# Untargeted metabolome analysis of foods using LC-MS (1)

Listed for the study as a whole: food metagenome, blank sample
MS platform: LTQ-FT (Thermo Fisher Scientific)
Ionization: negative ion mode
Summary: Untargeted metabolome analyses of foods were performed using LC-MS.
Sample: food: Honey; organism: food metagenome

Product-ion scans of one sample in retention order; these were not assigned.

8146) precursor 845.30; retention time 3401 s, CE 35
mz,intensity
581.32,999
580.63,443
582.36,249
828.33,64
658.32,55
725.50,51
801.16,44
653.56,36
734.35,35
755.32,32
837.10,32
556.24,31
822.45,27
669.61,25
827.30,24
546.72,23
563.36,22
756.10,21
708.13,20
273.09,19
785.61,19
726.27,19

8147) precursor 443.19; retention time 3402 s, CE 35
mz,intensity
264.11,999
263.04,686
153.00,281
265.07,274
153.99,136
427.28,104
399.21,84
155.13,65
220.20,65
178.97,54
401.12,43
219.22,41
221.18,36
180.07,28
341.33,24
428.51,21
325.28,18
351.42,17
425.34,17
327.16,16
202.22,16
174.98,15

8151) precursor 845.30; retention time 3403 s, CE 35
mz,intensity
581.31,999
580.25,284
582.37,209
799.43,51
802.37,48
385.20,48
827.34,36
625.84,35
828.49,32
666.29,28
395.55,27
552.21,26
503.48,26
800.21,24
674.54,24
789.14,22
665.19,21
785.18,20
774.23,19
577.09,19
565.57,18
432.52,18

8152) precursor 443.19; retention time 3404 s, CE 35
mz,intensity
264.10,999
263.06,540
265.19,332
152.99,212
179.06,99
154.08,72
427.09,67
219.16,58
180.94,49
220.04,47
399.12,42
400.85,37
179.92,36
161.03,32
426.35,31
384.53,24
155.09,21
143.22,20
340.10,20
385.37,19
202.43,15
382.35,12

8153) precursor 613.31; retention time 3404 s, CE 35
mz,intensity
492.28,999
493.38,723
567.37,440
187.15,301
476.39,175
466.41,161
477.33,149
463.27,120
327.34,116
349.15,108
262.99,108
373.42,104
462.29,98
467.31,84
595.12,62
258.98,55
565.52,52
517.30,43
348.10,39
372.38,38
437.39,34
343.21,31

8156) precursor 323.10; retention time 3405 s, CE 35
mz,intensity
160.94,999
232.97,938
305.15,549
112.98,346
142.95,255
100.93,229
221.01,176
178.88,163
203.11,124
277.07,95
235.16,83
124.97,77
263.10,64
130.99,58
279.18,50
261.16,48
118.99,45
275.14,44
293.08,40
167.06,35
287.12,33
153.10,33

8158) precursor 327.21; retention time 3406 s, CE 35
mz,intensity
309.25,999
239.17,568
291.27,447
157.08,347
273.17,185
221.23,178
251.25,126
269.22,108
233.22,76
229.22,44
283.21,37
247.23,15
289.23,12
171.07,12
189.24,11
143.12,10
253.26,10

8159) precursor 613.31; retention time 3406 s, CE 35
mz,intensity
492.26,999
493.39,414
567.30,180
476.31,180
477.37,106
462.35,105
187.05,103
463.36,71
436.23,69
349.21,67
566.31,66
263.14,55
348.22,54
569.23,47
595.16,42
467.30,41
342.12,39
372.23,35
327.20,33
449.32,29
466.49,29
517.26,27

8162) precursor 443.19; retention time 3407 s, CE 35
mz,intensity
263.03,999
153.09,256
219.20,81
179.03,62
201.08,10

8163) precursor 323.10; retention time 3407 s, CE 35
mz,intensity
161.00,999
232.97,765
305.11,530
112.99,331
142.91,285
100.97,208
178.94,200
221.02,135
235.15,124
202.97,106
277.14,75
263.04,73
130.85,67
275.04,59
215.01,58
124.97,56
167.00,46
293.19,41
211.02,36
279.23,32
231.07,32
265.13,31

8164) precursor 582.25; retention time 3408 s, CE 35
mz,intensity
462.29,999
342.17,131
537.24,106
317.13,91
538.33,90
436.25,89
318.06,25
316.38,14

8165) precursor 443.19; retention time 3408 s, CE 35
mz,intensity
264.06,999
263.07,528
265.15,290
153.02,251
178.93,108
154.03,91
399.17,63
155.03,46
180.03,37
220.25,33
427.36,27
219.61,26
425.25,22
329.39,19
204.85,19
400.33,18
161.13,18
401.47,17
340.03,17
426.00,16
428.10,14
409.23,14

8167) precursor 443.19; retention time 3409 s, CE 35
mz,intensity
263.13,999
153.00,280
219.16,73
179.03,71

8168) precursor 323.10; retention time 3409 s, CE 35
mz,intensity
160.97,999
233.09,802
305.10,443
112.92,271
100.97,243
142.98,225
178.96,181
221.11,143
235.08,107
203.10,100
277.01,99
124.99,98
275.12,71
130.88,59
279.20,46
119.06,43
263.15,42
167.03,37
293.23,35
154.90,35
128.87,27
215.19,27

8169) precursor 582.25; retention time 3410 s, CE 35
mz,intensity
462.28,999
342.28,118
436.36,78
538.25,67
317.27,35
537.25,29
318.22,22

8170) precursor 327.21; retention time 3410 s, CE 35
mz,intensity
309.25,999
239.18,494
291.30,425
157.13,342
221.13,198
273.21,196
233.20,112
251.18,109
269.30,107
229.18,64
142.95,38
283.19,27
189.18,16
247.30,13
133.12,12
177.13,10

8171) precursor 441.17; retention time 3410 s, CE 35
mz,intensity
263.16,999
153.07,466
423.35,206
422.35,178
395.23,160
396.46,138
177.07,93
345.17,70
219.23,69
321.19,49
341.24,44
397.26,42
381.22,32
305.27,27
379.26,26
145.91,26
299.38,25
347.56,24
187.37,23
398.12,23
353.38,22
441.24,22

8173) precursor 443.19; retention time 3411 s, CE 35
mz,intensity
263.08,999
153.08,259
219.23,85
179.01,59
161.11,12
201.16,12

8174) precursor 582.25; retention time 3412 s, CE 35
mz,intensity
462.34,999
342.18,111
436.36,85
537.08,57
538.25,54
317.22,43
318.21,21
316.46,15

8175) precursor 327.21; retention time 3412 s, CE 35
mz,intensity
309.27,999
239.19,507
291.23,445
157.07,388
221.12,227
273.27,145
251.22,144
269.27,102
229.17,64
233.23,61
143.16,34
283.22,27
253.20,21
237.17,18
241.28,16
265.26,14
219.18,14
235.33,13
312.14,13
139.03,12
247.33,11

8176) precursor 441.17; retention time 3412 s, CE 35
mz,intensity
263.13,999
153.11,242
423.34,137
422.37,127
395.04,123
219.23,77
396.54,75
397.31,74
176.96,65
344.88,45
351.32,43
379.23,37
201.24,32
321.13,31
405.19,25
345.55,18
380.54,18
277.33,16
126.89,15
441.04,14
421.09,13
349.29,13

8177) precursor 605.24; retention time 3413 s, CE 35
mz,intensity
341.10,999
342.15,953
264.19,286
262.98,240
562.38,205
519.46,196
473.42,195
496.25,179
588.23,175
545.38,133
561.37,131
510.21,127
546.41,126
324.20,119
280.54,119
426.57,115
524.18,108
222.19,102
343.14,96
178.89,90
591.12,73
533.23,72

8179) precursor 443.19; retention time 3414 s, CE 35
mz,intensity
263.07,999
153.02,255
264.14,219
219.22,70
179.10,69
154.08,57
425.17,21
220.31,18
340.20,16
426.24,16
161.06,14
401.40,13

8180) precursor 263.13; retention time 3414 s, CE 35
mz,intensity
154.13,999
220.26,755
153.12,622
219.66,175
202.17,100
246.20,72
205.21,40
162.12,29
201.15,27
110.97,19
204.23,14
222.20,14
245.34,12
112.02,12
180.12,12
236.20,11
185.82,11
187.03,10

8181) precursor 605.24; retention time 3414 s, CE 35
mz,intensity
341.02,999
262.97,337
178.99,158
561.21,118
587.27,78
485.39,74
596.56,71
484.36,65
443.07,61
569.21,51
513.41,41
221.30,40
418.14,38
469.63,33
280.88,32
323.08,30
418.94,29
425.23,26
560.50,26
558.50,26
405.22,24
240.09,24

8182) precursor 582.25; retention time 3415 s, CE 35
mz,intensity
462.30,999
463.26,646
342.21,118
436.28,94
343.22,53
437.37,41
319.04,14
537.09,14

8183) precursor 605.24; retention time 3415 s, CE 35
mz,intensity
341.04,999
263.01,436
587.43,240
337.26,212
264.25,205
561.77,203
342.03,132
546.22,131
322.91,122
361.22,90
509.89,87
588.31,75
280.53,74
250.82,70
549.53,67
219.11,62
226.15,60
304.31,59
425.02,55
563.36,55
562.44,50
186.06,49

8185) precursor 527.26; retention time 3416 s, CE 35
mz,intensity
263.07,999
219.14,575
439.44,505
509.41,273
329.30,253
201.21,224
431.38,213
153.07,209
483.36,207
510.41,192
461.28,180
331.09,174
407.49,171
507.40,155
352.51,128
365.38,127
321.61,117
423.82,115
421.70,112
465.42,107
396.09,107
405.58,105

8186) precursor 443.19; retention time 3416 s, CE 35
mz,intensity
263.07,999
264.13,276
152.99,240
178.91,52
219.09,52
154.01,37
425.20,16
220.15,16
180.01,15
160.91,15
400.49,14
380.77,12

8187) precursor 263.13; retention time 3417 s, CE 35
mz,intensity
154.08,999
220.18,933
153.06,604
219.11,101
246.26,65
205.14,62
202.17,50
204.13,41
111.03,29
161.94,23
152.18,15
138.20,14
112.05,14
228.29,12
192.05,12

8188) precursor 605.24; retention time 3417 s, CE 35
mz,intensity
341.09,999
262.89,301
178.92,158
395.63,102
561.23,89
325.56,88
484.37,86
587.99,78
221.05,71
513.29,70
281.21,63
559.56,58
499.52,57
425.28,52
443.43,51
458.50,48
486.07,46
519.16,45
527.14,40
586.09,40
460.47,37
475.40,35

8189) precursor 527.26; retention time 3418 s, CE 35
mz,intensity
466.28,999
264.06,739
510.32,495
287.18,349
454.26,330
482.35,328
263.11,292
501.44,228
153.41,198
444.50,188
469.37,165
348.45,152
485.52,149
489.91,137
330.35,126
492.27,106
498.41,106
258.18,101
284.21,90
453.20,88
162.06,87
468.19,85

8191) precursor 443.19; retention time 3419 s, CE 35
mz,intensity
263.11,999
264.19,355
153.05,240
178.91,88
154.09,68
219.23,58
425.37,33
400.10,13
220.15,13

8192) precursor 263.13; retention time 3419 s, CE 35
mz,intensity
153.97,999
220.23,896
152.98,744
246.11,112
202.18,109
219.02,62
204.11,42
205.11,42
111.05,40
236.12,34
162.05,30
112.17,25
139.00,21
151.10,16
201.09,14
179.37,12
178.21,10

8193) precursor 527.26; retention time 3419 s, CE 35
mz,intensity
263.05,999
483.23,378
481.41,291
509.17,275
329.20,265
153.06,259
439.54,161
365.34,120
201.16,104
233.25,83
269.33,83
203.15,67
287.84,66
407.41,62
437.12,62
431.25,58
161.25,56
425.05,53
347.43,51
219.05,46
221.51,45
261.41,44

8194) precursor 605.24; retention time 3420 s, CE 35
mz,intensity
341.11,999
263.08,525
559.36,281
586.79,225
442.93,172
178.99,171
280.61,143
588.99,132
570.38,128
337.46,122
429.05,122
221.34,120
219.32,100
544.97,82
560.47,80
281.22,75
323.13,68
587.51,66
557.08,64
407.63,53
550.41,51
569.16,51

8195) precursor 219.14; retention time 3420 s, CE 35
mz,intensity
201.08,999
204.13,533
163.03,105
161.03,48
110.89,47
186.04,44
189.09,43
164.05,37
203.23,29
177.17,28
176.02,24
124.98,24
175.09,23
191.14,23
137.04,20
219.18,19
75.00,14
129.02,12
183.08,11
147.00,11

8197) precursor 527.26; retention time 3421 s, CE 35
mz,intensity
263.10,999
439.40,905
481.10,538
465.29,406
331.25,387
509.31,379
483.09,376
346.88,368
491.38,368
219.25,283
452.67,254
507.35,243
285.09,237
451.28,226
152.84,195
299.15,173
484.22,171
421.50,170
467.12,168
411.26,165
204.16,161
437.27,152

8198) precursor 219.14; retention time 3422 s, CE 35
mz,intensity
201.10,999
204.07,512
163.09,84
161.07,57
189.14,53
186.15,44
110.90,44
124.96,39
164.10,38
174.99,32
219.23,30
177.23,29
74.89,27
176.06,25
202.95,21
191.17,20
146.96,18
183.09,18
137.04,17
93.05,12
148.16,11

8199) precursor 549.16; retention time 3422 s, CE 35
mz,intensity
503.21,999
531.32,147
267.17,79
453.19,74
505.61,69
504.32,63
379.29,60
369.34,57
519.10,48
461.42,44
313.07,41
271.26,39
513.28,36
477.07,36
284.69,34
340.66,34
383.03,34
473.60,33
442.65,32
549.23,32
439.20,28
263.18,27

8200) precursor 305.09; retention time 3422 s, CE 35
mz,intensity
287.16,999
286.28,465
143.01,328
261.13,288
215.05,205
160.95,145
127.00,125
243.17,121
100.88,114
269.19,112
124.97,106
175.05,104
245.06,91
96.89,73
158.90,72
275.18,71
112.87,71
233.19,54
199.09,53
196.94,48
259.07,47
227.02,45

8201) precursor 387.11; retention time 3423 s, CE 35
mz,intensity
341.23,999
369.21,571
327.24,239
343.23,184
325.25,170
340.61,163
351.41,89
344.10,60
367.81,47
174.81,44
160.79,41
310.19,39
178.81,36
353.26,35
291.28,35
163.17,29
187.43,29
297.22,27
285.28,26
217.19,23
229.18,22
149.01,20

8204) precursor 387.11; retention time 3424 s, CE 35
mz,intensity
341.10,999
369.20,553
343.24,181
325.22,145
327.22,131
367.25,78
297.21,70
351.25,70
263.07,69
291.05,62
178.67,45
370.13,37
323.12,32
371.25,32
269.29,30
339.15,30
341.99,24
357.22,24
311.26,24
234.62,23
353.40,20
257.13,18

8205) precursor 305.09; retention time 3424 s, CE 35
mz,intensity
287.16,999
286.32,616
143.01,280
261.03,240
161.08,182
227.10,168
215.04,167
245.02,108
112.95,107
275.23,103
243.22,94
269.31,93
179.05,87
187.24,86
197.01,86
125.04,86
96.85,79
259.05,79
155.04,69
100.95,60
127.02,59
118.90,52

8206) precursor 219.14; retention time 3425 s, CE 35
mz,intensity
201.17,999
204.18,461
163.05,120
164.04,52
161.10,48
110.92,47
189.08,43
177.12,37
124.95,36
175.12,29
203.13,28
137.13,28
186.07,26
191.11,26
74.83,22
147.11,20
176.12,18
219.07,18
183.07,15

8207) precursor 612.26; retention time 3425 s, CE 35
mz,intensity
492.31,999
476.33,248
462.20,182
466.34,121
342.15,53
565.29,37
436.36,34
449.40,24
515.70,21
510.91,16
346.68,14
463.46,11
594.62,11

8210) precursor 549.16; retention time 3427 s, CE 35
mz,intensity
503.18,999
531.01,154
513.05,117
532.04,115
505.17,104
345.27,65
475.55,60
237.27,57
477.78,56
507.25,54
431.60,53
504.41,49
338.16,46
488.85,40
216.85,39
476.79,37
501.01,35
167.85,35
423.42,33
311.14,33
495.15,31
325.38,28

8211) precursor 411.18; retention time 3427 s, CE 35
mz,intensity
365.10,999
367.28,137
393.19,127
349.25,102
351.30,60
305.27,54
355.25,49
319.11,49
353.07,46
263.30,41
277.12,36
339.31,36
366.36,35
323.16,35
347.46,31
380.26,28
369.14,27
383.36,25
350.46,25
285.23,25
158.86,25
290.22,21

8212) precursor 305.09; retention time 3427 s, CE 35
mz,intensity
287.25,999
286.24,706
143.01,240
261.10,233
215.07,199
161.08,195
243.18,126
112.99,119
124.94,117
269.21,109
101.07,106
259.05,103
127.02,98
275.03,90
244.97,86
227.28,84
209.15,78
167.09,76
285.12,67
197.01,66
179.14,62
131.09,60

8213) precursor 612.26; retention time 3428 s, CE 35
mz,intensity
492.28,999
476.40,273
462.28,259
466.44,118
342.27,88
449.40,39
566.37,24
372.07,21
594.47,16
602.76,16
593.48,14
581.93,13
436.28,11
506.34,11
475.41,10

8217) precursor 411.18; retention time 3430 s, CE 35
mz,intensity
365.12,999
367.12,258
331.13,134
393.22,127
375.07,116
392.41,114
315.31,84
313.03,71
262.92,66
323.31,63
366.51,58
320.95,54
384.34,41
353.05,34
368.47,33
325.13,29
391.18,28
381.38,28
285.15,27
293.03,24
379.24,24
287.18,22

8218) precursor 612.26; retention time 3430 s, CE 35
mz,intensity
492.27,999
476.33,339
462.30,254
466.37,205
342.25,68
595.53,23
449.54,21
594.43,20
372.33,20
436.58,19
433.49,15
593.56,12
506.52,11
568.42,11

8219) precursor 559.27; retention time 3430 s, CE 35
mz,intensity
515.34,999
497.41,787
453.45,382
487.51,102
471.35,92
541.18,26
501.18,16
439.34,16
461.15,13
529.26,13
378.88,11
516.32,11
423.34,11
513.21,11
309.42,11

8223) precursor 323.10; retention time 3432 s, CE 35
mz,intensity
160.98,999
233.12,927
305.22,368
112.98,327
143.01,273
100.89,260
178.93,213
221.05,187
203.06,117
277.09,111
235.15,105
279.22,68
125.03,57
167.03,57
131.00,57
154.92,56
293.22,53
118.97,48
275.05,45
184.91,44
263.05,40
244.98,28

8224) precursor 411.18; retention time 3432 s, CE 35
mz,intensity
365.06,999
393.28,273
331.30,126
315.23,88
305.25,88
392.28,75
350.30,69
284.95,67
299.26,59
279.07,57
381.23,56
323.21,55
367.24,47
357.25,39
338.91,37
335.30,37
246.84,36
276.98,34
380.22,33
375.51,33
382.28,31
391.46,29

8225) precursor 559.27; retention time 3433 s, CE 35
mz,intensity
515.39,999
497.43,721
453.38,291
487.43,127
471.40,91
559.23,16
541.36,10

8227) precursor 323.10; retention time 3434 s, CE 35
mz,intensity
160.91,999
233.07,752
305.14,556
142.99,293
112.92,283
100.98,221
220.99,204
179.07,157
203.12,146
277.23,108
235.15,69
131.07,54
275.15,54
118.91,54
293.20,49
279.22,44
124.96,40
251.12,33
261.21,32
166.95,31
215.06,29
263.15,28

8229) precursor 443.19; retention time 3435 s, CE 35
mz,intensity
263.06,999
153.09,294
219.18,97
179.01,70
425.32,46
399.18,37
424.24,27
397.25,21
152.47,18
204.19,14
407.26,12
398.27,12
151.27,11
355.06,10
426.16,10

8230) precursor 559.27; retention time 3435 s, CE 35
mz,intensity
515.34,999
497.29,698
453.42,266
487.43,143
471.44,76
541.20,54
407.29,17
397.41,11

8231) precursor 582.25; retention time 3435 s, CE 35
mz,intensity
462.37,999
342.22,125
436.35,86
538.39,17
564.39,13
